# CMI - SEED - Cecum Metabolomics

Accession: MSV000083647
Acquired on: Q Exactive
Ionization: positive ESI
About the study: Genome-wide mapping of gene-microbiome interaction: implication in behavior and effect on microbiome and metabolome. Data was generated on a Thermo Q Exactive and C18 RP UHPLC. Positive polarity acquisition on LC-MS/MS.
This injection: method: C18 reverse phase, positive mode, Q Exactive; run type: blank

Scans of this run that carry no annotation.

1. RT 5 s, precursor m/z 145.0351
# very strong, > 50 %
122.0191
# medium, 5–20 %
84.9597	97.0076	121.9660
# weak, ≤ 5 %
60.9869	62.9292	86.9556	102.9704	104.0086	123.0226	126.9555

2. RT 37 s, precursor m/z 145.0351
# very strong, > 50 %
122.0191
# medium, 5–20 %
84.9597	97.0075	121.9659
# weak, ≤ 5 %
62.9295	78.9973	104.0088	123.0229

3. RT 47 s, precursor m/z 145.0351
# very strong, > 50 %
122.0191
# medium, 5–20 %
84.9597	97.0076	121.9660
# weak, ≤ 5 %
62.9295	102.9706	104.0088

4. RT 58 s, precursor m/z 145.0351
# very strong, > 50 %
122.0191
# medium, 5–20 %
84.9596	97.0075	121.9657
# weak, ≤ 5 %
60.9869	62.9294	102.9701	123.0223	126.9555

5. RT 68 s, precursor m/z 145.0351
# very strong, > 50 %
122.0191
# medium, 5–20 %
84.9598	97.0075	121.9660
# weak, ≤ 5 %
62.9295	78.9974	102.9703	103.9555	104.0091	120.0237	123.0229	145.0354

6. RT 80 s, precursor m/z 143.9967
# very strong, > 50 %
84.9597	120.0234	122.0191
# medium, 5–20 %
97.0074	102.0129	102.9701	120.9806	121.9661
# weak, ≤ 5 %
56.9450	56.9654	60.9869	62.9294	71.9522	78.9971	102.9479	103.9553	104.0083

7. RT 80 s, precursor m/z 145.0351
# very strong, > 50 %
122.0191
# medium, 5–20 %
84.9597	97.0074	121.9660
# weak, ≤ 5 %
62.9292	78.9972	102.9704	103.9554	104.0085	145.0349

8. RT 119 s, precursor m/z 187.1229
# very strong, > 50 %
187.1228
# strong, 20–50 %
88.0212
# weak, ≤ 5 %
117.8486

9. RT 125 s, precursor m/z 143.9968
# very strong, > 50 %
84.9598	120.0235	122.0192
# strong, 20–50 %
97.0075
# medium, 5–20 %
60.9869	78.9972	102.0129	102.9702	121.9662
# weak, ≤ 5 %
56.9654	60.9581	62.9294	71.9523	103.9555	104.0086	120.9806	121.0274

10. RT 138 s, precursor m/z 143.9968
# very strong, > 50 %
84.9598	120.0236	122.0192
# strong, 20–50 %
97.0076
# medium, 5–20 %
78.9973	102.0128	102.9702	120.9809	121.9662
# weak, ≤ 5 %
56.9652	60.9580	60.9870	62.9295	103.9556	104.0086	121.0276	143.9970

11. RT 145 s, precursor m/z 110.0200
# very strong, > 50 %
87.0040
# strong, 20–50 %
67.0545
# medium, 5–20 %
81.0700
# weak, ≤ 5 %
55.0546

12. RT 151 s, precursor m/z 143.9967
# very strong, > 50 %
84.9597	120.0235	122.0191
# strong, 20–50 %
97.0074	121.9658
# medium, 5–20 %
78.9972	102.0129	102.9701
# weak, ≤ 5 %
60.9579	60.9868	62.9293	71.9519	79.0178	103.9554	104.0083	107.9529	120.9806	121.0266
